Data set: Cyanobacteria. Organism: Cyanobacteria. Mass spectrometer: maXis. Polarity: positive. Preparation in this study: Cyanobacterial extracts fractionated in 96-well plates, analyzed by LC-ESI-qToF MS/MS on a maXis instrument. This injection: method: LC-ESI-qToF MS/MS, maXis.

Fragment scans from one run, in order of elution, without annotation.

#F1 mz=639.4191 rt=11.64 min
[162.1227,0.70]
[163.0337,0.59]
[227.1685,0.54]
[231.0184,0.74]
[254.8160,0.61]
[264.9285,0.66]
[270.2875,0.59]
[283.2641,0.69]
[296.2103,0.56]
[336.9268,0.54]
[362.9244,0.54]
[508.1275,0.55]
[532.2723,0.59]
[569.3160,0.83]
[570.3305,0.79]
[636.4429,1.00]
[637.3054,0.67]
[637.4571,0.67]

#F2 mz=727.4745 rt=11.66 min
[142.0571,0.25]
[252.8207,0.39]
[291.1678,0.25]
[297.0535,0.26]
[320.7991,0.49]
[430.8305,0.24]
[497.2347,0.30]
[524.7092,0.30]
[524.7407,0.24]
[567.2446,0.24]
[592.6942,0.33]
[594.8010,0.25]
[657.2549,0.56]
[685.3056,1.00]
[686.3082,0.92]
[687.3181,0.34]
[725.2614,0.28]
[725.4507,0.36]

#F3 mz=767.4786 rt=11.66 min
[158.9345,0.17]
[223.0892,0.14]
[226.9071,1.00]
[275.1137,0.15]
[339.0670,0.11]
[340.0759,0.16]
[357.1063,0.16]
[362.8564,0.22]
[401.8494,0.11]
[430.8290,0.44]
[431.1894,0.11]
[480.4273,0.29]
[481.4104,0.14]
[498.8096,0.39]
[498.8868,0.15]
[566.7703,0.37]
[567.7782,0.12]
[765.3095,0.11]

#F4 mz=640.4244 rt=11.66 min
[122.0717,0.29]
[162.8552,0.34]
[199.0908,0.32]
[226.9077,1.00]
[252.8270,0.33]
[271.0871,0.35]
[299.1441,0.30]
[351.1200,0.32]
[401.8529,0.29]
[432.8398,0.28]
[508.8395,0.31]
[553.1893,0.39]
[569.2097,0.56]
[570.2057,0.43]
[603.2618,0.28]
[628.7771,0.33]
[638.5543,0.45]
[638.6111,0.31]

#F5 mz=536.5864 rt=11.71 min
[145.1346,0.16]
[201.0140,0.17]
[223.2037,0.21]
[223.2467,0.15]
[227.0306,0.20]
[228.0320,0.23]
[258.0665,0.18]
[266.0532,1.00]
[313.8837,0.18]
[402.0727,0.32]
[453.9552,0.17]
[485.3226,0.17]
[494.7056,0.17]
[533.4987,0.16]
[534.5200,0.21]
[534.5763,0.18]
[534.7435,0.34]
[534.7795,0.44]

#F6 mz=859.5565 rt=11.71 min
[187.1965,0.19]
[201.0168,0.21]
[218.9931,0.19]
[227.0257,1.00]
[244.0256,0.21]
[271.3343,0.20]
[318.0271,0.21]
[320.9661,0.37]
[371.3576,0.20]
[431.0488,0.28]
[446.4297,0.21]
[475.5274,0.23]
[590.0568,0.20]
[635.0602,0.20]
[637.6815,0.24]
[665.6593,0.21]
[794.6433,0.20]
[823.8394,0.28]

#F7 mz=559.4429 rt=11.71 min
[159.1735,0.08]
[208.2178,0.09]
[227.0300,0.11]
[234.2365,0.09]
[250.2472,0.09]
[263.2559,0.08]
[273.2803,0.10]
[275.2562,0.45]
[276.2628,0.23]
[287.2933,0.15]
[301.3193,0.18]
[315.3002,1.00]
[316.3058,0.21]
[343.3384,0.11]
[344.3514,0.17]
[480.6671,0.10]
[557.5159,0.14]
[557.6057,0.24]

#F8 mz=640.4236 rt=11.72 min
[108.1298,0.51]
[148.1453,0.44]
[184.1747,0.45]
[195.7876,0.54]
[201.0168,0.82]
[253.2699,0.40]
[259.2206,0.47]
[266.0467,1.00]
[279.2942,0.39]
[283.3542,0.78]
[305.0940,0.55]
[400.1514,0.41]
[553.5237,0.43]
[557.0371,0.43]
[569.5082,0.48]
[613.7318,0.40]
[637.5785,0.56]
[638.9013,0.69]

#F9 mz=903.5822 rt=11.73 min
[227.0033,1.00]
[431.0144,0.40]
[460.3309,0.19]
[499.0213,0.29]
[567.0251,0.44]
[568.0137,0.21]
[625.4211,0.20]
[635.0231,0.57]
[662.4536,0.16]
[703.0273,0.61]
[771.0330,0.45]
[825.7382,0.26]
[826.7356,0.29]
[839.0389,0.19]
[853.7447,0.19]
[885.7624,0.49]
[886.7642,0.18]
[901.7642,0.19]

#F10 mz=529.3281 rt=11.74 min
[157.1338,0.25]
[159.0018,0.68]
[179.1649,0.26]
[227.0042,1.00]
[228.0085,0.26]
[232.1790,0.32]
[317.2868,0.27]
[354.3402,0.26]
[363.2480,0.62]
[394.3124,0.29]
[423.3544,0.26]
[439.3568,0.28]
[441.4051,0.26]
[455.8687,0.27]
[525.4073,0.54]
[526.4215,0.85]
[527.4203,0.59]
[527.4667,0.61]

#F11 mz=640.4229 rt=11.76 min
[159.0162,0.68]
[175.1148,0.71]
[201.0056,0.61]
[205.1284,0.62]
[211.0838,0.62]
[229.0090,1.00]
[261.1890,0.60]
[283.3283,0.68]
[301.2486,0.97]
[363.2658,0.61]
[375.2992,0.65]
[405.0117,0.61]
[517.4470,0.61]
[520.7096,0.60]
[538.0555,0.61]
[569.4446,0.97]
[571.5702,0.91]
[637.4841,0.60]

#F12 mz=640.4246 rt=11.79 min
[128.1035,0.27]
[158.1719,0.31]
[159.0371,0.49]
[201.0496,0.26]
[227.0578,1.00]
[240.2087,0.25]
[266.0836,0.68]
[266.1070,0.26]
[337.2862,0.26]
[363.1008,0.26]
[375.3864,0.27]
[433.1248,0.28]
[485.5549,0.27]
[557.5166,0.32]
[569.5826,0.31]
[577.6345,0.33]
[637.6923,0.52]
[638.7031,0.35]

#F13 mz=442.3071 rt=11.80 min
[131.1520,0.54]
[189.1060,0.51]
[227.0550,0.39]
[275.2611,0.67]
[307.0439,0.49]
[307.3719,0.69]
[351.3448,0.56]
[353.3927,0.57]
[373.7325,0.50]
[406.3983,0.78]
[438.1167,0.54]
[439.4010,0.57]
[439.4436,0.58]
[439.4956,0.88]
[439.7202,0.78]
[440.7083,1.00]

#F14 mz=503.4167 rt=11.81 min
[112.8466,0.35]
[188.1905,0.35]
[240.2803,0.40]
[251.0034,0.35]
[280.3317,0.35]
[321.0160,0.54]
[336.7900,0.36]
[359.4067,0.35]
[437.4559,1.00]
[439.3667,0.38]
[457.4994,0.42]
[459.4536,0.35]
[476.1748,0.35]
[495.2060,0.44]
[501.0335,0.40]
[501.5051,0.40]
[501.5738,0.55]
[501.7627,0.55]

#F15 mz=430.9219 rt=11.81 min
[130.0509,0.06]
[140.1662,0.06]
[149.1001,0.07]
[159.0395,0.24]
[227.0603,1.00]
[228.0620,0.06]
[229.0637,0.11]
[266.0816,0.06]
[271.2569,0.06]
[293.1032,0.07]
[328.6597,0.07]
[363.0954,0.07]
[363.3804,0.06]
[415.4564,0.15]
[416.4861,0.08]
[417.4862,0.06]
[428.4874,0.11]
[429.3796,0.06]

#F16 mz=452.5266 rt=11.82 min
[183.1883,0.64]
[217.0321,0.72]
[219.2266,0.67]
[224.1826,0.67]
[249.2277,0.67]
[276.2601,0.65]
[375.3786,0.62]
[385.4230,1.00]
[389.3727,0.91]
[413.1937,0.71]
[413.4690,0.67]
[419.9385,0.72]
[450.4297,0.52]

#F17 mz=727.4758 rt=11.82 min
[109.1282,0.47]
[127.1032,0.68]
[158.2023,0.44]
[173.0611,0.44]
[177.2078,0.47]
[227.0611,0.89]
[252.9912,0.93]
[298.3719,0.46]
[311.3713,0.47]
[318.3585,0.48]
[386.4344,0.50]
[594.1200,0.47]
[645.7324,0.52]
[657.6775,0.52]
[685.7684,1.00]
[686.7736,0.66]
[725.5635,0.50]
[725.8930,0.56]

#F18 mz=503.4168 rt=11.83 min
[184.9791,0.33]
[188.1906,0.30]
[227.0593,0.35]
[247.2549,0.33]
[268.1046,0.29]
[268.9961,0.28]
[301.3574,0.34]
[370.7071,0.34]
[375.3055,0.30]
[421.0122,0.30]
[421.4249,0.39]
[432.3409,0.28]
[437.4449,1.00]
[463.4846,0.32]
[500.7635,0.62]
[501.5624,0.39]
[501.5985,0.48]
[501.7682,0.42]

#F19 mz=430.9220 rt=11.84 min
[91.0526,0.06]
[159.0415,0.19]
[163.0770,0.04]
[227.0601,1.00]
[228.0654,0.06]
[266.0818,0.04]
[288.2904,0.04]
[293.1135,0.05]
[293.3078,0.05]
[295.0737,0.04]
[297.1457,0.05]
[337.1592,0.04]
[354.4123,0.04]
[360.3169,0.06]
[363.0945,0.06]
[400.4138,0.06]
[415.4712,0.07]
[416.4527,0.05]

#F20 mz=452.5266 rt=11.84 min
[107.0585,0.44]
[175.0967,0.53]
[201.1264,0.46]
[248.0946,0.45]
[263.2932,0.41]
[300.3319,0.47]
[315.2970,0.38]
[349.9367,0.38]
[385.4250,0.39]
[413.4772,0.48]
[419.4533,1.00]
[424.2535,0.41]
[450.3975,0.40]
[450.4615,0.31]
[450.5007,0.39]
[450.5430,0.55]

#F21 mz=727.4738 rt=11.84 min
[159.0354,0.62]
[227.0606,0.49]
[300.2801,0.32]
[363.1187,0.31]
[413.4205,0.29]
[445.0329,0.28]
[547.3367,0.29]
[563.4565,0.33]
[575.5137,0.28]
[576.0009,0.33]
[595.7468,0.29]
[634.6913,0.31]
[661.7045,0.31]
[661.7711,0.30]
[663.7648,0.29]
[685.7683,1.00]
[686.7630,0.43]
[721.8203,0.29]

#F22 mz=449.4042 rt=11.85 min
[133.1502,0.39]
[159.0398,0.42]
[211.1466,0.46]
[227.0594,1.00]
[244.0513,0.51]
[245.0529,0.42]
[308.2948,0.56]
[421.3922,0.43]
[422.4594,0.43]
[446.4913,0.39]
[447.4270,0.52]
[447.4820,0.41]
[447.5135,0.38]

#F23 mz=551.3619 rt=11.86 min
[254.2592,0.56]
[266.0915,0.42]
[277.2072,0.49]
[287.2751,0.38]
[347.1378,0.42]
[363.0898,0.43]
[442.5247,0.49]
[469.4779,0.42]
[470.4360,0.38]
[481.4938,1.00]
[482.5006,0.66]
[483.5006,0.50]
[488.4905,0.53]
[503.4829,0.61]
[504.4943,0.41]
[507.5172,0.40]
[508.7902,0.61]
[515.0571,0.54]

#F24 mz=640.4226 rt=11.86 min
[108.1302,0.36]
[122.1589,0.35]
[139.1404,0.34]
[227.0579,1.00]
[243.2393,0.44]
[318.3264,0.33]
[335.1077,0.34]
[365.1356,0.37]
[375.4016,0.42]
[439.4395,0.46]
[452.7256,0.37]
[503.6587,0.36]
[568.3956,0.35]
[569.4212,0.40]
[569.5850,0.75]
[575.6721,0.47]
[617.6988,0.37]
[637.7028,0.48]

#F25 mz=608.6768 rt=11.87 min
[159.0406,0.25]
[227.0626,0.17]
[235.2432,0.17]
[266.0859,0.16]
[273.2791,0.19]
[275.2927,0.32]
[315.3441,1.00]
[316.3445,0.13]
[334.1155,0.12]
[343.3932,0.24]
[344.3987,0.11]
[346.4160,0.21]
[347.4171,0.13]
[565.7278,0.26]
[567.7455,0.10]
[605.7152,0.28]
[606.7020,0.13]
[606.9439,0.12]

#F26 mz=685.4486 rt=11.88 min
[159.0392,0.10]
[227.0600,0.08]
[243.2487,0.06]
[315.3605,0.06]
[341.1368,0.07]
[387.3600,0.06]
[405.1199,0.05]
[481.1835,0.05]
[522.8529,0.05]
[598.6850,0.06]
[615.6276,0.07]
[635.3983,0.07]
[638.4581,0.06]
[639.8141,0.06]
[665.7830,0.09]
[670.2322,0.05]
[681.6967,0.07]
[683.7651,1.00]

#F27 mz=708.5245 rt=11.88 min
[157.1698,0.08]
[227.0578,0.09]
[233.9258,0.08]
[266.0873,0.12]
[336.8593,0.08]
[439.4130,0.36]
[440.4201,0.14]
[470.1425,0.07]
[495.5031,1.00]
[496.5047,0.37]
[497.5094,0.14]
[551.5939,0.45]
[552.5946,0.12]
[554.6120,0.08]
[607.6883,0.18]
[663.7732,0.67]
[664.7769,0.45]
[665.7791,0.14]

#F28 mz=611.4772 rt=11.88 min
[173.1791,0.11]
[234.2669,0.11]
[235.2402,0.15]
[273.2788,0.19]
[273.3134,0.19]
[275.2945,0.60]
[276.3076,0.17]
[289.3235,0.13]
[315.3429,1.00]
[316.3452,0.21]
[343.3911,0.17]
[344.3968,0.13]
[346.4108,0.32]
[347.4182,0.17]
[565.7357,0.12]
[566.7287,0.11]
[567.7315,0.13]
[609.9662,0.11]

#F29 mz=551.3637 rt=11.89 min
[154.1027,0.54]
[159.1904,0.47]
[177.1388,0.47]
[188.1577,0.60]
[223.9829,0.48]
[246.0729,0.57]
[271.2109,0.56]
[301.2639,0.48]
[361.3226,0.49]
[402.1300,0.83]
[417.3803,0.52]
[464.7581,0.51]
[481.4929,1.00]
[482.4983,0.68]
[485.4770,0.52]
[492.7880,0.51]
[494.8029,0.70]
[548.6185,0.54]

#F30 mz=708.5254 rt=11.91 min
[227.0600,0.05]
[266.0840,0.03]
[439.4143,0.25]
[440.4196,0.05]
[495.5036,1.00]
[496.5085,0.26]
[497.5093,0.10]
[551.5944,0.41]
[552.5972,0.18]
[607.6823,0.20]
[608.6909,0.08]
[609.6992,0.05]
[663.7732,0.64]
[664.7770,0.26]
[665.7784,0.07]
[704.7939,0.04]
[706.8181,0.04]

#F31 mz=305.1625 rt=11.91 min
[121.8858,0.77]
[261.2717,1.00]
[266.2864,0.70]
[284.7623,0.74]
[302.3570,0.72]
[303.2486,0.57]
[303.2857,0.62]

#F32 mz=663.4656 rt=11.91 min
[159.0440,0.15]
[177.1761,0.09]
[227.0592,0.12]
[246.1949,0.09]
[252.9956,0.16]
[364.0992,0.09]
[383.3258,0.09]
[384.3234,0.12]
[431.1229,0.17]
[439.4138,0.38]
[440.4188,0.26]
[495.5042,1.00]
[496.5103,0.20]
[497.5103,0.10]
[551.5945,0.11]
[607.6850,0.33]
[608.6836,0.15]
[661.7807,0.10]

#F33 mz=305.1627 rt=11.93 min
[111.1278,0.35]
[159.0427,0.32]
[194.7747,0.35]
[239.0082,0.38]
[243.7931,0.34]
[259.9130,0.42]
[261.2659,0.36]
[290.2617,0.44]
[303.2451,0.73]
[303.2794,1.00]
[303.3417,0.37]

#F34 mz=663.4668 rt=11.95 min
[159.0429,0.07]
[227.0641,0.19]
[327.2343,0.20]
[363.1005,0.16]
[383.3239,0.18]
[384.3272,0.11]
[431.1210,0.10]
[439.4157,0.49]
[440.4182,0.26]
[495.5056,1.00]
[496.5110,0.25]
[497.5107,0.09]
[499.1442,0.07]
[551.5932,0.14]
[552.5963,0.13]
[607.6841,0.62]
[608.6876,0.20]
[609.6898,0.08]

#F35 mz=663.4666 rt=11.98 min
[159.0435,0.06]
[229.0801,0.05]
[252.9973,0.07]
[307.2623,0.08]
[328.2516,0.06]
[363.0966,0.05]
[363.3497,0.10]
[383.3246,0.29]
[439.4157,0.50]
[440.4182,0.23]
[495.5046,1.00]
[496.5079,0.50]
[497.5103,0.10]
[551.5956,0.31]
[552.6038,0.06]
[607.6856,0.24]
[608.6913,0.22]
[609.6814,0.07]

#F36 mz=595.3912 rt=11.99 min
[65.9790,0.24]
[103.1061,0.28]
[107.1288,0.23]
[159.0457,0.21]
[184.9778,0.33]
[217.2039,0.27]
[227.0587,0.36]
[259.0823,0.21]
[295.0730,0.21]
[347.3429,0.21]
[363.0979,0.45]
[393.2290,0.21]
[431.1245,0.24]
[492.8003,0.36]
[525.5441,1.00]
[526.5473,0.48]
[526.5847,0.24]
[528.5646,0.29]

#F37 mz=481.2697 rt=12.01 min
[100.1342,0.54]
[159.0428,0.56]
[194.2057,0.69]
[196.1888,0.57]
[209.1358,0.54]
[225.9814,0.64]
[235.2439,0.61]
[244.0731,0.67]
[325.2233,0.56]
[379.3439,0.58]
[393.2215,0.51]
[441.5087,0.99]
[442.5244,0.68]
[478.4600,1.00]
[478.5175,0.56]
[479.0219,0.54]
[479.4359,0.54]
[479.7685,0.80]

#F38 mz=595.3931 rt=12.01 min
[91.0187,0.76]
[121.0459,0.86]
[191.1550,0.68]
[199.1893,0.67]
[227.0646,0.97]
[253.0175,0.67]
[345.1799,0.70]
[363.0959,0.64]
[425.4326,0.67]
[458.0463,0.71]
[489.1528,0.76]
[497.5186,0.73]
[510.5421,0.75]
[513.4521,0.71]
[525.1152,0.76]
[525.5386,1.00]
[527.0970,0.65]
[592.9437,0.83]

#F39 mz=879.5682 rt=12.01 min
[159.0390,0.05]
[172.1986,0.04]
[215.2274,0.08]
[217.2097,1.00]
[218.2128,0.16]
[222.0959,0.03]
[227.0598,0.06]
[266.0887,0.12]
[345.3908,0.03]
[376.0939,0.04]
[428.1470,0.04]
[431.1205,0.04]
[499.1451,0.04]
[606.1752,0.05]
[685.7569,0.06]
[703.1925,0.04]
[808.9671,0.03]
[815.9033,0.08]

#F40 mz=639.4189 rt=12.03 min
[91.0202,0.71]
[130.0470,0.70]
[156.1457,0.72]
[159.0371,0.71]
[201.0415,0.63]
[229.0644,0.70]
[233.2290,0.70]
[262.3216,0.61]
[266.0913,0.80]
[295.0778,0.61]
[303.2956,0.63]
[316.3546,0.62]
[363.1079,1.00]
[497.5343,0.97]
[520.8284,1.00]
[535.8744,0.89]
[539.6045,0.64]
[569.5840,0.92]

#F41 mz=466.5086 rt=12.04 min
[159.0383,0.25]
[217.1739,0.31]
[232.1995,0.28]
[261.2650,0.24]
[266.0874,0.94]
[329.3998,0.30]
[334.1027,0.26]
[337.3381,0.26]
[348.2998,0.27]
[397.3679,0.24]
[399.3734,0.26]
[401.2664,0.24]
[431.1203,0.31]
[441.1814,0.34]
[463.5103,1.00]
[463.9998,0.49]
[464.5244,0.61]
[464.7470,0.33]

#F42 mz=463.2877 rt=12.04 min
[108.0184,0.25]
[149.0952,0.27]
[155.1770,0.28]
[211.2129,0.39]
[221.1525,0.22]
[227.0587,1.00]
[258.0540,0.25]
[321.3526,0.23]
[363.0881,0.25]
[393.3107,0.23]
[393.3953,0.54]
[394.3960,0.69]
[400.4095,0.22]
[405.4164,0.25]
[415.9702,0.25]
[430.0587,0.24]
[431.1368,0.34]
[461.5082,0.48]

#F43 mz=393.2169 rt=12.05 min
[159.0002,1.00]
[191.0172,0.30]
[227.0174,0.34]
[257.0301,0.30]
[329.2082,0.39]
[372.3436,0.37]
[391.2634,0.46]
[391.3063,0.38]

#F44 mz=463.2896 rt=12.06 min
[91.0001,0.67]
[139.1467,0.73]
[158.9995,0.82]
[160.0043,0.62]
[187.1061,0.76]
[219.2148,1.00]
[227.0043,0.65]
[244.9749,0.74]
[293.1651,0.83]
[307.2982,0.67]
[363.0125,0.67]
[369.1969,0.64]
[393.3015,0.98]
[394.4125,0.76]
[458.4621,0.67]
[461.2660,0.64]
[461.4227,0.98]
[461.4887,0.91]

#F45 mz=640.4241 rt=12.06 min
[108.1079,0.61]
[130.0243,0.84]
[185.9372,0.66]
[189.1346,0.59]
[190.1296,0.71]
[235.2044,0.64]
[263.2261,0.62]
[266.0237,0.83]
[276.1999,0.61]
[301.0356,0.91]
[303.2673,0.64]
[315.2559,0.91]
[348.4311,0.63]
[363.0155,0.63]
[569.4495,1.00]
[597.6347,0.63]
[637.4828,0.88]
[638.5249,0.63]

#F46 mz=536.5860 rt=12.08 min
[156.0784,0.03]
[198.9865,0.03]
[213.1322,0.03]
[226.9535,0.05]
[256.2582,0.03]
[265.9605,0.08]
[282.2734,0.03]
[284.2941,0.16]
[285.2986,0.05]
[298.9856,0.03]
[381.8006,0.03]
[424.9195,0.03]
[470.4828,0.03]
[482.5301,0.04]
[492.5471,0.06]
[494.5300,0.06]
[534.5804,0.03]
[536.5782,1.00]

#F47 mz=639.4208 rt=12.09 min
[91.1229,0.50]
[111.1162,0.47]
[142.0635,0.57]
[226.9510,0.74]
[243.9397,0.48]
[265.9593,0.75]
[299.1591,0.85]
[300.1711,0.47]
[311.3012,0.59]
[333.9528,0.48]
[413.2344,0.47]
[437.1821,0.57]
[553.2925,0.52]
[569.3201,1.00]
[570.3135,0.59]
[574.8607,0.51]
[637.3738,0.55]
[637.4587,0.73]

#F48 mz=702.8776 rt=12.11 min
[129.9641,0.09]
[158.9336,0.76]
[226.9086,1.00]
[265.9118,0.08]
[294.8868,0.19]
[299.1055,0.10]
[324.7316,0.10]
[362.8565,0.25]
[362.9132,0.08]
[430.8310,0.84]
[431.8420,0.12]
[469.8492,0.11]
[495.1786,0.17]
[498.8023,0.19]
[566.7762,0.22]
[637.3771,0.10]
[686.8197,0.09]
[701.2541,0.26]

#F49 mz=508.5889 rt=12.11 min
[176.9408,0.44]
[226.9064,1.00]
[254.2360,0.42]
[267.1282,0.45]
[304.9142,0.84]
[373.0179,0.43]
[381.1175,0.42]
[411.6602,0.53]
[420.0690,0.47]
[421.1465,0.43]
[437.1619,0.84]
[441.2108,0.94]
[464.4297,0.73]
[466.3941,0.41]
[488.4406,0.43]
[505.4441,0.41]
[506.4263,0.94]
[506.4646,0.99]

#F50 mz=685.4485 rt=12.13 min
[158.9304,0.13]
[216.0295,0.07]
[220.1055,0.05]
[226.9095,0.09]
[291.1175,0.07]
[306.1206,0.06]
[324.2757,0.06]
[358.2116,0.05]
[365.8338,0.06]
[477.9365,0.05]
[598.2147,0.05]
[608.2591,0.05]
[628.8633,0.05]
[650.8053,0.05]
[667.3327,0.05]
[678.8255,0.07]
[683.3055,1.00]
[685.4525,0.08]

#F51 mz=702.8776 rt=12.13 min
[158.9330,0.46]
[165.1365,0.10]
[226.9071,0.80]
[227.9221,0.11]
[294.8812,0.12]
[362.8600,0.32]
[401.8476,0.13]
[408.1058,0.10]
[430.8317,1.00]
[431.8335,0.18]
[432.8430,0.16]
[469.8311,0.16]
[471.2254,0.11]
[498.8105,0.45]
[566.7827,0.19]
[634.7609,0.13]
[663.3157,0.14]
[701.2596,0.33]

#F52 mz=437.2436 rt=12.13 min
[110.0777,0.94]
[164.9779,0.85]
[171.0318,0.87]
[226.9112,0.83]
[262.8128,0.79]
[275.9158,0.83]
[299.0724,0.87]
[300.7060,0.91]
[301.1185,1.00]
[303.8754,0.85]
[313.0536,1.00]
[320.8061,0.68]
[371.0939,0.85]
[398.9075,0.81]
[411.1185,0.74]
[422.3513,0.79]
[435.1286,0.83]
[435.1869,0.74]

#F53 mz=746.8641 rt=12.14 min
[129.9593,0.24]
[134.9798,0.31]
[158.9303,0.23]
[226.9048,1.00]
[270.2593,0.23]
[345.8455,0.23]
[345.9084,0.26]
[363.8647,0.30]
[388.8167,0.24]
[442.7927,0.26]
[563.2855,0.27]
[657.2996,0.23]
[709.2490,0.69]
[710.2457,0.24]
[733.9502,0.25]
[744.2888,0.28]
[744.6794,0.40]
[745.2798,0.54]

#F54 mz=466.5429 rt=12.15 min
[127.1498,0.13]
[226.9525,0.42]
[242.2483,0.15]
[247.0610,0.12]
[256.2611,0.14]
[265.9631,0.41]
[364.9528,0.14]
[395.7545,0.13]
[398.3125,0.14]
[423.9718,0.12]
[458.7791,0.12]
[463.2772,0.68]
[463.7785,1.00]
[464.1834,0.14]
[464.2889,0.30]
[464.4863,0.12]
[464.5220,0.24]
[464.7855,0.15]

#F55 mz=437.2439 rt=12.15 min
[184.8905,0.55]
[226.9532,0.49]
[268.3058,0.69]
[301.1762,0.60]
[301.2092,0.51]
[340.9915,0.67]
[364.1396,0.58]
[364.2460,0.51]
[369.0822,0.48]
[371.1600,1.00]
[371.2304,0.60]
[393.3312,0.49]
[402.2626,0.49]
[429.2460,0.56]
[434.1919,0.53]
[434.2758,0.58]
[435.2053,0.47]
[435.2833,0.51]

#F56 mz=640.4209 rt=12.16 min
[107.0771,0.37]
[108.0774,0.36]
[190.1063,0.35]
[221.1115,0.40]
[226.9497,0.40]
[254.2832,0.37]
[265.9660,0.67]
[283.2638,1.00]
[361.1870,0.37]
[361.2135,0.40]
[363.2059,0.37]
[420.8834,0.37]
[447.7665,0.39]
[454.3266,0.40]
[569.3114,0.80]
[570.3071,0.46]
[607.8507,0.45]
[637.4758,0.39]

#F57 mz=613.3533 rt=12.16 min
[158.9608,1.00]
[191.1368,0.69]
[194.0840,0.64]
[208.8879,0.59]
[226.9529,0.66]
[258.1588,0.69]
[259.1421,0.64]
[276.1143,0.64]
[283.2700,0.69]
[355.0614,0.82]
[527.1938,0.70]
[540.5481,0.62]
[541.3165,0.85]
[565.4695,0.61]
[592.4824,0.64]
[610.3537,0.61]
[611.4370,0.70]
[611.4680,0.61]

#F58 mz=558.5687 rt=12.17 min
[158.9651,0.50]
[216.9192,0.64]
[226.9505,0.76]
[247.1521,0.45]
[262.2348,0.50]
[275.1581,1.00]
[303.1921,0.80]
[305.3759,0.54]
[391.1559,0.48]
[418.9956,0.45]
[422.8421,0.47]
[422.8708,0.56]
[463.8282,0.46]
[468.2020,0.47]
[498.3932,0.50]
[555.3029,0.60]
[555.3436,0.56]
[556.3530,0.46]

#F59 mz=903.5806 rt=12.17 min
[226.9503,1.00]
[265.9588,0.14]
[285.1364,0.11]
[294.9347,0.21]
[362.9292,0.32]
[430.9132,0.11]
[492.2505,0.14]
[498.9001,0.13]
[520.2387,0.23]
[566.8925,0.18]
[605.9064,0.10]
[634.8859,0.18]
[635.8820,0.13]
[702.8730,0.10]
[770.8541,0.29]
[838.8414,0.21]
[851.5294,0.11]
[883.5435,0.16]

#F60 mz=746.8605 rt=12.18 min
[157.1021,0.12]
[221.1148,0.10]
[226.9514,0.19]
[227.9531,0.11]
[248.1136,0.12]
[265.9608,0.09]
[292.2684,0.10]
[359.2610,0.14]
[511.3349,0.11]
[608.9119,0.10]
[623.2776,0.10]
[637.4087,0.11]
[693.3666,0.12]
[709.3799,0.38]
[711.3675,0.13]
[743.4619,0.11]
[744.8481,0.23]
[746.8507,1.00]

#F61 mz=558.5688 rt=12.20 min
[175.0766,0.33]
[226.9070,0.41]
[235.0882,0.61]
[247.1182,0.38]
[261.1220,0.39]
[263.1454,0.27]
[275.1089,1.00]
[283.0690,0.34]
[317.1482,0.25]
[326.8110,0.25]
[347.0904,0.28]
[352.8349,0.50]
[424.8666,0.29]
[498.3018,0.26]
[516.4155,0.25]
[555.2165,0.29]
[556.7305,0.34]
[556.9886,0.95]

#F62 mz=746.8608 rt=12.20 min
[172.0745,0.42]
[200.9224,0.49]
[226.9059,0.50]
[228.1015,0.43]
[305.1919,0.41]
[325.1725,0.40]
[349.0768,0.45]
[430.8312,1.00]
[440.7936,0.47]
[477.2171,0.50]
[563.2672,0.43]
[683.2880,0.54]
[709.2480,0.60]
[710.2396,0.51]
[733.5358,0.48]
[743.2922,0.48]
[744.7003,0.98]
[745.2722,0.80]

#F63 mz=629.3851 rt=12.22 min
[158.9011,1.00]
[209.0382,0.42]
[226.8602,0.83]
[274.8826,0.56]
[275.0616,0.67]
[317.0476,0.46]
[339.0032,0.73]
[340.0110,0.60]
[347.1178,0.59]
[430.7439,0.95]
[536.3893,0.56]
[546.6273,0.44]
[559.3525,0.51]
[626.2435,0.64]
[627.1069,0.52]
[627.1431,0.86]
[627.2483,0.66]
[627.2840,0.68]

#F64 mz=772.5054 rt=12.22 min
[108.0411,0.21]
[129.9368,0.18]
[133.0308,0.11]
[201.0912,0.11]
[226.8622,1.00]
[265.8599,0.25]
[294.8392,0.16]
[362.7892,0.30]
[412.9952,0.11]
[430.7483,0.41]
[431.7471,0.15]
[457.4667,0.11]
[498.7103,0.40]
[499.7164,0.13]
[566.6713,0.26]
[634.6262,0.21]
[702.5731,0.11]
[770.5587,0.21]

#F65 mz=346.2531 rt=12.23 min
[129.9391,0.82]
[130.9823,0.80]
[208.9490,0.65]
[233.1192,0.65]
[249.1322,1.00]
[271.1017,0.72]
[303.0457,0.83]
[319.1283,0.65]
[327.0849,0.98]
[328.0807,0.65]
[332.3694,0.70]
[343.9832,0.85]
[344.0975,0.74]

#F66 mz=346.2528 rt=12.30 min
[185.0900,0.81]
[284.2448,1.00]
[301.1578,0.83]
[327.1367,0.91]
[344.1514,0.74]

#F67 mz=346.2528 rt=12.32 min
[130.0224,0.44]
[175.1908,0.35]
[205.9555,0.40]
[209.0896,0.41]
[211.2597,0.33]
[267.8508,0.35]
[273.1246,0.34]
[283.8098,0.28]
[303.3255,0.38]
[308.1844,0.30]
[327.2726,1.00]
[328.2997,0.34]
[333.1340,0.30]
[343.2884,0.31]
[344.1556,0.31]

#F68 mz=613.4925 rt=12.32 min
[108.1058,0.11]
[158.9970,0.13]
[227.0033,0.16]
[275.2261,1.00]
[276.2293,0.29]
[285.1981,0.10]
[299.2324,0.17]
[346.3279,0.31]
[347.3324,0.11]
[388.1354,0.10]
[438.9567,0.11]
[470.9473,0.10]
[537.9712,0.13]
[610.5123,0.11]
[611.4857,0.19]
[611.5207,0.15]
[611.8726,0.10]
[613.4836,0.85]

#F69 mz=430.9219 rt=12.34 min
[159.0014,0.26]
[201.1785,0.04]
[227.0038,1.00]
[228.0055,0.13]
[293.2425,0.04]
[294.0748,0.05]
[311.3651,0.05]
[316.3479,0.05]
[345.3195,0.05]
[351.9200,0.04]
[363.0101,0.05]
[364.1643,0.05]
[365.0004,0.04]
[375.3481,0.05]
[426.4562,0.04]
[428.3189,0.06]
[429.3941,0.14]
[429.4192,0.13]

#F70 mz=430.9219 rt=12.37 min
[120.9806,0.05]
[158.9610,0.12]
[226.9505,1.00]
[227.9573,0.05]
[228.9571,0.05]
[233.1076,0.05]
[294.9327,0.09]
[296.0838,0.04]
[344.1293,0.05]
[362.9245,0.18]
[365.1613,0.04]
[365.1917,0.04]
[375.1900,0.05]
[384.2379,0.04]
[428.2314,0.04]
[429.1649,0.13]
[429.2697,0.12]
[429.3122,0.11]

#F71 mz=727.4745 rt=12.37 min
[158.9640,0.28]
[223.1401,0.11]
[226.9487,0.23]
[265.9575,0.11]
[307.2260,0.14]
[320.8605,0.20]
[362.9329,0.13]
[459.8959,0.10]
[460.9165,0.10]
[524.8225,0.21]
[526.2427,0.14]
[583.8798,0.18]
[657.3565,0.14]
[663.4190,0.10]
[674.4193,0.10]
[685.4365,1.00]
[686.4391,0.38]
[714.9329,0.11]

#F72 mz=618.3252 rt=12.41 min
[287.2419,0.06]
[315.2088,0.96]
[316.2117,0.14]
[317.2089,0.47]
[318.2098,0.09]
[333.2265,0.47]
[334.2297,0.08]
[335.2264,0.26]
[336.2376,0.05]
[521.4739,0.62]
[522.4771,0.19]
[523.4774,0.47]
[523.6000,0.05]
[524.4800,0.13]
[577.5648,1.00]
[578.5706,0.38]
[579.5691,0.31]
[580.5701,0.19]

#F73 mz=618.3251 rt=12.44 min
[299.1839,0.05]
[315.2077,1.00]
[316.2132,0.31]
[317.2079,0.42]
[318.2109,0.07]
[333.2267,0.47]
[334.2295,0.11]
[335.2256,0.26]
[505.4297,0.07]
[521.4750,0.55]
[522.4781,0.23]
[523.4740,0.32]
[524.4773,0.08]
[562.5204,0.06]
[577.5658,0.65]
[578.5687,0.19]
[579.5635,0.41]
[580.5668,0.11]

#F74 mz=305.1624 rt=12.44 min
[81.9499,0.30]
[134.1675,0.34]
[172.1823,0.30]
[185.2038,0.31]
[219.9670,0.32]
[248.2513,0.25]
[261.2330,0.25]
[286.3264,0.36]
[302.2738,0.26]
[303.2495,0.63]
[303.2870,1.00]
[303.3288,0.28]
